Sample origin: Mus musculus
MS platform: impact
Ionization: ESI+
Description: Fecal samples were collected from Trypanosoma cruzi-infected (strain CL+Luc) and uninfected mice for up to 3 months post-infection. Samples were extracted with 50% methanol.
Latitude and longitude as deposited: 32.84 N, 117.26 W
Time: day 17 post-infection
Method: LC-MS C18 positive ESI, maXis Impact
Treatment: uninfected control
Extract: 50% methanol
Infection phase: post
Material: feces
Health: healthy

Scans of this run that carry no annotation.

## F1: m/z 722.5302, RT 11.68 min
strong (>30%): 117.096 175.138 351.228 380.248 389.253 409.269 409.770 438.290 438.792 447.295 467.312 467.812 496.331 496.832 505.337 525.352 525.856 554.374 563.378 583.393 621.418 679.462
medium (5-30%): 186.128 233.179 371.243 380.751 622.422 680.463

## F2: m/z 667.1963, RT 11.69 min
strong (>30%): 667.198
medium (5-30%): 226.957
weak (<5%): 115.080 117.096 175.136 233.179 389.250 409.264 417.261 431.272 438.283 446.284 447.298 453.292 460.297 467.310 468.306 475.304 489.331 496.333 505.334 525.350 525.852 541.355 554.373 563.365 583.390 621.406

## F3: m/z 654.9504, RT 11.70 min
strong (>30%): 99.087 117.097 133.090 409.272 417.270 424.270 432.266 438.287 447.289 453.291 467.304 482.316 482.816 496.333 497.321 511.342 511.843 525.351 526.338 540.360 540.863 562.370 584.386 598.400 606.402 652.439 652.685 652.935

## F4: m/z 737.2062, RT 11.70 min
strong (>30%): 117.096 175.137 373.241 380.248 389.253 402.261 409.270 431.282 433.278 438.289 447.293 460.305 460.806 467.312 489.323 489.826 491.320 496.332 505.337 518.345 525.353 547.364 554.373 563.378 621.420 665.444 679.458 723.488

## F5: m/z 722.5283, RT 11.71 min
strong (>30%): 117.096 175.137 186.129 380.249 389.252 409.270 409.771 438.290 438.793 447.293 467.310 467.812 496.331 496.833 505.336 525.352 525.853 554.373 563.377 621.418 679.459
medium (5-30%): 313.201 351.227 371.242 554.875 583.395 612.415 680.463

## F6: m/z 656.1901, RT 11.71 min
strong (>30%): 656.190
weak (<5%): 117.096 175.137 402.260 409.270 432.281 438.285 439.277 439.782 460.299 461.290 467.313 489.322 496.331 505.330 511.338 519.333 525.353 525.858 526.351 533.351 540.357 570.375 576.392 598.397 621.415 652.926

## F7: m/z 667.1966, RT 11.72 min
strong (>30%): 667.196
medium (5-30%): 226.954 409.265 496.330 583.399
weak (<5%): 87.050 117.098 233.180 389.245 424.275 438.294 447.292 453.292 460.298 467.311 475.309 496.829 505.326 525.353 525.852 548.357 554.375 563.366 567.336 583.898 612.420 621.416

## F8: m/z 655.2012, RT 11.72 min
strong (>30%): 117.096 133.088 175.138 403.255 409.267 424.276 431.281 438.290 446.284 453.296 467.309 476.298 482.313 489.320 496.332 504.325 505.327 511.341 525.350 526.344 533.349 540.357 563.376 569.387 605.408 621.421 652.682 653.415

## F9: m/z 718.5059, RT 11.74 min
strong (>30%): 99.086 117.096 157.127 175.137 233.178 313.202 351.226 371.243 380.248 389.253 409.268 438.289 447.293 467.312 467.812 496.332 496.834 505.334 525.352 554.373 563.376 583.396 621.419 679.461 714.976 715.228
medium (5-30%): 186.129 525.855

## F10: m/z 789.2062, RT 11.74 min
strong (>30%): 789.207
weak (<5%): 99.085 117.096 157.126 175.137 389.253 409.269 417.262 438.292 446.285 447.293 467.313 475.308 496.331 504.330 505.330 533.348 562.371 563.377 621.420 679.459 725.494 725.832 726.172 737.506 740.171 740.509 740.850

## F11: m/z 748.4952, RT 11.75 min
strong (>30%): 725.498 725.833 726.167 726.500
medium (5-30%): 726.832 727.173 744.847 745.180 745.513 745.844
weak (<5%): 727.501 746.178 746.511

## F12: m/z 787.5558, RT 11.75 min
strong (>30%): 99.086 117.096 157.128 175.136 233.178 380.246 388.246 405.246 409.271 438.291 446.287 447.296 467.311 475.306 496.329 504.327 505.330 533.351 562.369 621.417 637.411 679.463 725.495 737.505 740.170 740.509 740.837 753.496

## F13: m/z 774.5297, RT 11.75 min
strong (>30%): 774.531
medium (5-30%): 725.498 725.832 726.169
weak (<5%): 99.085 117.096 175.137 389.253 395.255 409.268 419.262 424.276 438.288 447.296 453.295 467.310 482.315 496.332 496.833 505.335 511.335 540.359 621.416 709.462 726.498 737.498 755.181 767.514

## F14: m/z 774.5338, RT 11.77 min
strong (>30%): 774.534
medium (5-30%): 725.502 725.833 726.172
weak (<5%): 117.096 380.249 389.255 395.257 409.269 419.268 424.276 438.294 438.792 447.296 453.296 467.316 477.305 482.317 496.335 511.341 525.357 540.357 563.382 598.401 679.465 726.507 737.504 767.516

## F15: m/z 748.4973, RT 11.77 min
strong (>30%): 725.502 725.836 726.170 726.505 745.183
medium (5-30%): 726.841 744.846 745.517 745.851 746.185
weak (<5%): 725.737 727.177 744.502

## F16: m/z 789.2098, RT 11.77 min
strong (>30%): 789.209
weak (<5%): 99.087 117.097 175.137 186.129 388.247 409.271 417.266 438.291 446.287 447.294 467.317 475.311 496.331 504.334 505.334 533.354 533.856 562.374 563.378 591.391 621.421 679.467 725.837 726.171 737.504 740.179 740.508

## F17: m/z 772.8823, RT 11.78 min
strong (>30%): 117.096 175.137 395.256 409.270 424.279 438.290 453.296 467.313 482.317 496.335 540.358 651.427 725.502 725.835 726.171 726.504 737.504
medium (5-30%): 99.086 157.127 226.955 366.232 419.263 447.297 477.303 511.340 563.379 621.422 709.472

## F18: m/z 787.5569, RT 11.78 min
strong (>30%): 117.096 157.126 175.138 233.178 359.227 388.248 389.255 409.269 417.268 438.292 446.290 447.295 467.310 475.311 496.333 504.333 505.335 533.346 554.378 562.371 563.378 591.396 621.418 679.457 725.499 737.500 740.512 753.495

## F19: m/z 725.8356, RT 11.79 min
strong (>30%): 725.836
medium (5-30%): 409.271 438.291 447.296 467.312 496.334 679.462
weak (<5%): 117.096 175.137 186.129 313.202 351.228 380.250 380.753 389.254 409.772 438.793 467.814 496.835 505.336 525.354 525.857 554.374 554.877 563.379 583.396 621.420 680.465

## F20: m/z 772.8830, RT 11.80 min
strong (>30%): 117.097 157.127 175.138 409.269 419.265 424.277 438.294 447.298 453.297 467.314 482.318 496.333 505.337 511.339 525.355 540.359 569.379 679.462 725.503 725.838 726.170 726.506 737.503
medium (5-30%): 389.254 477.303 482.820 598.397 767.517

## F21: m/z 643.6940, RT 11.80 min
strong (>30%): 89.067 175.137 233.178 410.260 438.291 446.288 447.298 460.295 467.308 489.333 489.827 496.338 496.838 497.333 525.355 525.850 541.352 547.378 554.374 554.875 583.398 583.902 613.412 640.411 640.919 641.424 641.683 641.928

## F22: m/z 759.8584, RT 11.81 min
strong (>30%): 759.858
medium (5-30%): 438.291 467.313 740.178 740.513 740.847 741.177
weak (<5%): 115.082 117.096 175.137 373.242 402.262 409.275 431.284 433.283 447.295 460.305 460.803 489.325 491.328 496.336 518.346 525.354 547.365 576.391 723.494 737.508 756.494

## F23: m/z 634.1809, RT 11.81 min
strong (>30%): 634.179
medium (5-30%): 158.967 226.955 631.406
weak (<5%): 90.983 117.097 423.268 424.273 424.777 431.287 453.305 460.306 466.307 467.311 475.313 489.324 489.830 496.331 500.999 504.336 547.363 551.336 554.887 562.369 583.890 621.415 630.930 632.415

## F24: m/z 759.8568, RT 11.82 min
strong (>30%): 759.856
medium (5-30%): 117.096 409.269 438.291 740.180 740.508 740.846
weak (<5%): 157.126 175.136 186.130 402.262 431.280 431.784 447.294 460.305 460.808 467.310 489.326 496.330 525.348 563.375 576.386 621.420 679.460 723.491 737.500 741.177 756.500

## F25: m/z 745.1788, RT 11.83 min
strong (>30%): 725.498 725.833 726.168 745.180
medium (5-30%): 409.271 438.292 447.294 467.309 496.333 505.336 525.351 583.391 679.462 726.502 726.835 737.503 741.509 741.845
weak (<5%): 117.096 186.128 389.253 438.792 496.832 554.878 563.380 621.420 741.177 743.256

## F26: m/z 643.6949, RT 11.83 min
strong (>30%): 117.094 305.159 395.255 409.270 410.270 438.289 438.792 439.286 467.309 483.300 489.317 496.330 496.839 512.336 518.342 525.354 525.854 554.379 570.370 583.398 621.412 628.414 640.409 640.916 641.418 641.935
medium (5-30%): 555.375 641.680

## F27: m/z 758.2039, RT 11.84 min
strong (>30%): 117.096 175.137 402.264 409.268 431.283 433.279 438.288 447.297 460.305 467.312 489.321 491.323 496.331 505.341 518.345 525.348 547.367 563.377 621.419 679.462 723.485 737.499 740.172 754.851 755.185 755.521 755.855 756.495

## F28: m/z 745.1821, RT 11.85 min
strong (>30%): 725.500 725.835 726.170 745.182
medium (5-30%): 117.097 389.253 409.270 438.293 447.293 467.314 496.333 505.338 525.354 525.854 554.376 621.421 679.464 726.504 726.837 737.504 741.516
weak (<5%): 157.128 175.137 380.247 467.816 496.835 563.375 741.844

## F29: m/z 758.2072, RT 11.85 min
strong (>30%): 99.085 117.097 402.261 409.269 431.281 433.280 438.288 447.296 460.300 467.311 489.322 489.825 491.318 496.334 518.349 547.361 549.361 621.418 665.445 679.463 723.485 737.505 740.179 740.509 754.852 755.188 755.516 756.495

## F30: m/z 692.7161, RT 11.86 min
strong (>30%): 692.715
medium (5-30%): 87.050 117.095 157.127 409.775 496.335 496.830 689.214 689.456
weak (<5%): 226.956 233.176 439.278 446.292 461.293 467.315 475.307 482.320 504.328 505.334 526.346 533.350 569.378 577.378 621.409 656.439 678.459 679.473 689.712

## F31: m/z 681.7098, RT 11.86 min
strong (>30%): 681.710
medium (5-30%): 667.199 667.445 678.204 678.454 678.708 678.958
weak (<5%): 87.050 115.083 151.092 157.129 345.212 366.235 389.247 417.268 424.278 461.291 467.313 468.303 490.314 497.319 511.335 540.356 555.369 562.875 613.907 620.422 679.458

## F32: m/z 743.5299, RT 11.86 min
strong (>30%): 725.500 725.833 740.176 740.510 740.844 741.179
medium (5-30%): 175.138 380.251 389.252 409.270 438.292 438.794 447.295 467.310 467.814 496.334 496.833 505.335 525.353 554.374 583.394 621.419 679.461 726.169 726.503 737.503 741.511 741.846

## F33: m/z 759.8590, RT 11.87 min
strong (>30%): 759.860
medium (5-30%): 438.293
weak (<5%): 117.096 233.178 375.237 380.249 389.257 402.264 409.273 431.284 433.280 438.794 447.299 460.305 460.807 467.315 467.813 489.329 489.828 491.322 496.333 518.347 525.355 547.368 679.462 723.488 737.505 740.175

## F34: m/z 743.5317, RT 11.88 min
strong (>30%): 725.501 725.837 726.170 740.177 740.510 740.847 741.183
medium (5-30%): 117.097 380.252 389.254 409.271 409.773 438.291 447.298 467.312 467.815 496.334 496.834 505.336 525.356 554.377 563.376 621.421 679.462 726.503 737.505 740.248 741.516

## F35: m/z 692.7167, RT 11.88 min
strong (>30%): 692.718
medium (5-30%): 117.096 157.128 226.955
weak (<5%): 133.092 175.136 371.244 438.293 439.278 446.290 461.299 475.307 497.326 511.340 512.328 518.346 525.345 534.347 554.377 563.374 570.376 613.414 620.410 621.411 678.460 679.462 681.452 689.458

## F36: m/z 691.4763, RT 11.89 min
strong (>30%): 87.051 99.086 117.096 175.138 226.956 388.245 410.255 424.278 431.282 438.288 446.288 467.311 467.817 496.333 511.341 525.353 555.361 563.373 583.394 621.412 670.953 671.205 671.458 681.455 688.966 689.217 689.458 689.714

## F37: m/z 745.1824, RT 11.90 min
strong (>30%): 745.183
medium (5-30%): 380.250 409.271 438.291 447.294 467.313 496.335 525.355 725.501 725.835 726.171 737.504
weak (<5%): 117.096 175.139 186.129 380.751 389.255 409.774 438.792 467.813 496.833 505.337 525.855 554.375 563.379 621.419 679.461 726.503

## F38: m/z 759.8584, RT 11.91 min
strong (>30%): 759.858
weak (<5%): 117.096 186.129 373.243 389.254 402.264 409.270 431.282 433.277 438.291 447.295 460.305 460.806 467.311 467.818 489.324 489.828 496.334 518.348 518.848 525.354 547.366 549.365 554.377 621.420 665.447 679.462 723.488

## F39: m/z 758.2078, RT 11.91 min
strong (>30%): 117.096 175.137 373.240 389.255 402.260 409.271 431.285 433.278 438.291 447.295 460.305 467.312 489.322 491.322 496.335 505.338 518.348 525.352 547.365 547.871 549.363 563.380 607.401 621.424 665.445 679.461 723.487 737.503

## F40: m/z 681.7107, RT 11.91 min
strong (>30%): 681.710
medium (5-30%): 678.441
weak (<5%): 117.097 381.237 395.255 432.272 439.286 447.294 461.298 490.313 496.324 497.324 504.328 519.336 525.349 526.352 533.347 540.354 548.357 562.374 569.380 620.409 627.414 667.437 678.202 678.712 678.969 679.459

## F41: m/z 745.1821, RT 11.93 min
strong (>30%): 745.184
medium (5-30%): 409.270 438.292 447.295 467.311 496.332 525.354 679.461 725.501 725.836 737.502
weak (<5%): 117.096 175.138 186.129 233.179 351.227 380.250 389.253 409.773 438.794 467.813 496.834 505.337 525.856 554.372 563.378 621.422 726.169

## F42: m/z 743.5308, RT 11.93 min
strong (>30%): 117.096 175.138 380.251 389.255 409.270 438.290 438.794 447.297 467.311 467.813 496.335 505.337 525.355 554.374 563.379 621.422 679.462 725.499 725.836 726.171 737.503 740.177 740.247 740.509 740.845
medium (5-30%): 186.130 351.228 738.510

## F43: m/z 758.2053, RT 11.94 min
strong (>30%): 117.096 175.137 186.129 375.238 380.251 389.256 402.262 409.271 431.284 433.281 438.293 447.295 460.302 467.313 489.323 491.323 496.335 505.336 518.345 525.356 547.364 563.379 607.403 621.421 665.447 679.463 723.491 737.504

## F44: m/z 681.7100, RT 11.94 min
strong (>30%): 681.710
weak (<5%): 99.088 117.096 175.138 403.245 431.283 453.295 461.294 467.813 482.818 483.305 489.321 493.308 496.334 504.332 511.347 526.345 540.859 555.375 562.372 577.375 606.393 620.417 678.210 678.412 678.459 678.703 679.467

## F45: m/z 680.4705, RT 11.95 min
strong (>30%): 117.096 417.263 496.331 504.323 577.386 677.409 677.466 677.956 678.202 678.412 678.454
medium (5-30%): 380.246 391.238 424.271 446.287 446.787 453.298 454.289 467.316 504.826 505.334 519.339 533.352 540.361 548.356 613.401 676.963 677.213

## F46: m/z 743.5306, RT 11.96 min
strong (>30%): 117.096 175.138 380.250 389.255 409.270 409.771 438.291 438.793 447.294 467.312 467.813 496.334 496.836 505.335 525.355 525.856 554.377 563.377 583.395 621.418 679.462 725.499 725.836 737.501 740.172 740.250 740.508 740.844

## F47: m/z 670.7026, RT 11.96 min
strong (>30%): 670.703
medium (5-30%): 117.096 667.197 667.449 667.699
weak (<5%): 175.137 226.957 374.228 381.239 388.246 395.251 417.273 424.276 431.786 439.282 446.286 453.295 482.320 497.325 504.332 511.341 526.344 548.365 584.383 613.413 620.916 656.452 667.957

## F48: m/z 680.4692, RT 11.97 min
strong (>30%): 133.093 175.139 396.252 467.315 496.331 525.348 677.410 677.960 678.419 680.464
medium (5-30%): 117.097 351.223 388.251 417.271 438.290 447.286 468.308 482.312 497.329 504.329 505.334 518.344 526.343 555.373 562.370 612.414 659.941 677.701

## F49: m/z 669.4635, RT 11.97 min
strong (>30%): 226.955 665.962 666.209 666.459 666.705 666.955 667.200 667.449 667.699
medium (5-30%): 157.127 158.969 175.137 388.243 395.254 409.270 438.284 439.285 446.290 460.298 467.311 505.320 511.340 519.339 526.347 526.844 533.350 555.360 667.785

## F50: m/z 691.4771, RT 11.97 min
strong (>30%): 175.138 226.956 233.180 380.250 409.272 438.288 467.314 496.335 670.955 671.207 671.452 689.450 691.467
medium (5-30%): 117.096 375.240 447.290 453.296 460.303 467.810 496.838 518.346 525.353 583.402 583.895 584.387 665.451 670.447 679.456

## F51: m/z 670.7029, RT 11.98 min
strong (>30%): 670.703
medium (5-30%): 584.384 667.198 667.446
weak (<5%): 87.050 133.092 177.117 395.257 409.268 431.279 438.284 439.279 446.288 453.300 460.303 468.809 475.308 482.317 504.332 526.345 533.351 547.363 555.363 562.374 569.381 591.388 620.916 667.706
